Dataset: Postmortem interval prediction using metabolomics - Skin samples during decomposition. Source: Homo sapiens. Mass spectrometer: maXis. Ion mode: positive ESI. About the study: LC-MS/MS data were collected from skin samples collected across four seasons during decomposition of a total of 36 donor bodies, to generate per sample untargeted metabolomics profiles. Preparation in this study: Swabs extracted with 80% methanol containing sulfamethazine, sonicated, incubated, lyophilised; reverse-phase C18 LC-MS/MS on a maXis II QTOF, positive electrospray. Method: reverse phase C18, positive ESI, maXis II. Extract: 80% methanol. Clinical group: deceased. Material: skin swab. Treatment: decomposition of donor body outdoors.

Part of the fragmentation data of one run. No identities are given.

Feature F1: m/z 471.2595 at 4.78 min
m/z	int
107.087	11
163.085	10
163.110	24
171.106	14
189.114	13
227.130	100
228.129	18
233.079	25
245.141	29
261.106	39
262.116	24
283.156	22
284.153	15
436.282	10
453.249	59
454.223	11
454.250	14
469.275	13

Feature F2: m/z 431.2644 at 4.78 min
m/z	int
109.108	20
123.107	20
125.103	19
187.140	33
189.109	29
215.128	18
221.117	23
227.130	100
243.162	40
245.142	42
256.222	26
271.144	19
331.231	20
413.226	68
414.252	20
429.251	33
429.290	24
429.327	31

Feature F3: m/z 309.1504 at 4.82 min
m/z	int
95.050	15
103.079	16
162.072	14
163.117	20
173.064	14
185.093	17
188.144	13
228.924	13
231.174	13
249.133	13
251.241	13
273.161	15
290.175	14
291.191	13
293.221	18
307.163	14
307.199	16
309.153	100

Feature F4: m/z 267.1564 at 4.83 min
m/z	int
95.046	13
95.079	13
105.063	13
135.122	14
137.104	9
141.076	10
149.052	13
165.034	12
179.109	11
191.115	10
212.992	10
221.120	16
221.183	11
233.188	10
248.248	11
249.182	9
251.201	11
267.154	100

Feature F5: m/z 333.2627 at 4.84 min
m/z	int
105.034	16
121.106	9
123.123	13
149.060	100
149.132	12
150.066	22
151.100	9
161.132	9
163.027	14
215.133	9
220.209	10
249.178	13
251.236	15
279.233	28
280.214	9
297.223	23
299.196	11
315.111	10

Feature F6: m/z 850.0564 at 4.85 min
m/z	int
105.036	13
120.054	10
254.976	11
256.961	11
299.115	14
367.180	11
373.134	11
445.220	13
487.154	11
543.965	19
560.293	11
627.978	10
635.812	11
675.992	26
807.945	52
808.008	100
808.991	30
850.045	61

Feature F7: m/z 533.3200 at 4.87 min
m/z	int
181.058	58
245.147	42
251.114	48
261.109	75
269.139	50
290.221	37
293.160	45
322.210	48
323.148	38
329.183	51
337.106	47
343.200	45
373.221	51
387.245	56
510.477	38
517.314	41
531.214	37
531.294	100

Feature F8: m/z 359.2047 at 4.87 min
m/z	int
95.074	11
100.052	10
105.031	19
115.042	13
127.109	10
129.093	11
140.072	11
150.083	9
163.075	100
164.080	14
165.079	18
229.064	12
233.104	10
309.171	9
323.182	10
340.277	15
357.183	9
357.305	14

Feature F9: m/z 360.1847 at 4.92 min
m/z	int
107.086	10
111.085	9
125.091	20
163.075	100
170.127	9
171.069	8
193.081	8
211.096	9
212.148	9
227.120	12
243.042	12
243.105	8
245.145	8
290.112	11
307.169	9
323.215	9
341.198	16
341.243	11

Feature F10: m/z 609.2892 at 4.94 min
m/z	int
121.060	12
197.070	11
217.127	11
221.078	12
249.108	12
287.210	10
295.226	12
309.207	11
333.158	10
337.103	31
365.109	20
365.135	13
366.108	11
367.248	12
589.340	19
607.313	24
607.379	21
609.289	100

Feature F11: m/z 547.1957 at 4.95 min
m/z	int
95.079	4
136.117	4
211.144	4
233.073	25
234.084	6
309.154	4
335.188	3
337.019	6
337.103	100
338.109	22
339.109	8
347.191	4
511.274	3
535.211	4
544.248	5
544.329	4
545.224	4
545.335	10

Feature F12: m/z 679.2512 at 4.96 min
m/z	int
181.052	2
227.116	3
285.062	2
335.175	3
335.213	3
337.105	50
338.108	16
351.167	3
365.136	100
366.091	6
366.137	28
367.136	4
367.212	3
413.237	2
432.173	2
466.261	3
509.299	3
677.364	4

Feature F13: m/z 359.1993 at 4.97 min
m/z	int
105.027	28
125.094	11
147.069	13
155.107	12
163.078	100
164.078	13
179.137	10
199.128	11
204.184	11
206.133	11
241.144	11
249.123	11
276.187	13
285.064	12
322.256	11
327.184	11
357.223	23
357.291	21

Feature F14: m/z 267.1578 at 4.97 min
m/z	int
93.068	70
122.071	69
122.098	78
173.138	99
177.004	99
179.181	100
193.084	72
209.167	90
215.182	82
220.115	94
220.143	90
227.176	70
231.140	87
233.175	85
245.070	70
250.190	72
251.166	75
263.055	75

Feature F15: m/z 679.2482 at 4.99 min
m/z	int
190.045	2
291.185	3
335.206	5
337.102	48
338.102	13
339.121	3
351.209	4
361.228	2
363.168	5
365.053	5
365.132	100
365.226	2
366.139	32
367.147	4
407.203	3
411.230	4
677.294	3
677.340	4

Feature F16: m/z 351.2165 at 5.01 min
m/z	int
105.056	75
149.137	100
161.136	72
163.112	71
164.941	88
198.054	79
210.069	72
215.037	70
219.073	79
233.147	93
259.203	89
292.174	76
311.170	80
334.226	72
335.227	70
349.075	86
349.202	99
349.240	88

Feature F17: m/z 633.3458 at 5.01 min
m/z	int
189.096	29
189.114	35
227.129	100
228.132	18
245.108	24
319.183	28
337.107	34
397.220	19
399.245	37
415.197	22
415.231	46
427.129	17
445.195	29
445.233	67
569.332	28
595.346	20
597.344	18
616.347	22

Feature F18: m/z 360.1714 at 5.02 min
m/z	int
105.035	18
107.086	14
144.045	18
163.075	100
164.071	21
172.063	13
172.111	13
173.111	16
177.058	18
183.139	14
243.044	18
268.127	17
305.171	14
325.255	18
341.199	20
341.245	16
343.211	13
344.178	21

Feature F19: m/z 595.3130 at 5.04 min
m/z	int
209.049	29
209.081	38
279.150	61
281.088	28
281.153	29
297.217	34
313.128	30
337.098	100
353.226	29
409.224	31
414.347	47
447.290	31
534.311	35
592.371	31
592.406	41
593.217	32
593.305	89
593.412	30

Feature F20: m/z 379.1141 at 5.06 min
m/z	int
99.032	66
121.032	63
158.110	69
175.114	76
185.098	84
187.032	61
190.128	61
196.069	71
207.127	62
233.087	62
315.220	62
331.234	68
359.221	60
363.249	68
377.167	92
377.212	72
377.240	100
377.280	62

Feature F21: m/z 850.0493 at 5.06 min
m/z	int
177.110	11
227.124	9
236.928	10
296.226	11
328.095	9
388.118	11
391.953	12
411.269	11
449.952	10
483.188	9
493.266	9
535.277	9
563.983	14
675.977	15
807.993	100
808.912	13
809.012	35
846.446	9

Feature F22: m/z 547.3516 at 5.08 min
m/z	int
177.114	4
233.076	16
234.078	5
245.130	5
249.153	4
335.215	6
337.105	100
337.167	6
338.111	27
369.226	7
371.258	4
387.227	5
491.252	5
491.339	4
527.316	7
529.332	5
545.309	10
545.366	4

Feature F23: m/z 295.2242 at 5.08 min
m/z	int
91.040	14
95.088	16
99.083	28
151.114	47
159.124	21
181.126	16
196.095	28
251.159	15
259.190	21
261.186	15
272.097	35
277.219	100
278.223	39
279.225	16
293.130	18
293.185	26
293.216	35
295.223	52

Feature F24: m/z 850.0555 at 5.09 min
m/z	int
173.115	11
276.969	12
317.933	12
328.915	11
366.143	11
401.257	11
411.929	11
431.959	12
451.957	13
459.228	13
511.240	13
550.243	12
563.933	12
675.947	12
675.982	19
808.008	100
808.907	15
850.060	67

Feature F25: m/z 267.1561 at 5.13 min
m/z	int
107.084	8
121.100	10
125.125	9
141.089	8
163.047	11
205.119	10
227.059	5
232.222	13
249.152	13
265.215	11
267.154	100

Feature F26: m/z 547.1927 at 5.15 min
m/z	int
194.112	6
227.096	7
233.006	7
233.077	18
234.082	10
241.132	6
245.134	6
267.111	6
335.186	7
337.037	9
337.106	100
338.109	16
386.235	6
512.374	6
527.285	9
529.340	6
544.391	6
545.334	17

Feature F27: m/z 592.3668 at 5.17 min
m/z	int
97.106	43
192.055	36
227.128	71
263.097	41
291.141	38
313.203	37
319.196	35
337.102	76
338.104	56
359.177	41
381.197	51
387.227	48
393.204	35
536.318	35
575.323	32
589.286	70
589.339	49
592.364	100

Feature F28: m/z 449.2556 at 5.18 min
m/z	int
107.086	43
170.049	100
173.109	49
177.117	61
183.105	51
206.163	50
224.118	47
233.102	46
234.114	45
235.059	41
261.014	44
415.232	42
430.253	46
431.219	73
441.219	58
447.173	64
447.222	46
447.266	95

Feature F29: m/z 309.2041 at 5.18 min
m/z	int
96.091	20
111.098	19
143.072	17
179.103	18
181.131	22
227.166	18
231.106	20
252.165	18
256.182	17
265.128	18
275.200	19
289.169	19
291.189	67
292.206	33
293.212	55
307.142	20
307.194	19
309.202	100

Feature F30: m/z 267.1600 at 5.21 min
m/z	int
95.080	49
99.046	75
109.107	47
125.092	87
125.103	100
168.100	73
170.154	80
205.203	35
209.159	40
223.184	49
231.035	47
233.182	62
248.214	39
249.139	36
250.155	56
251.182	72
251.209	40
265.156	49
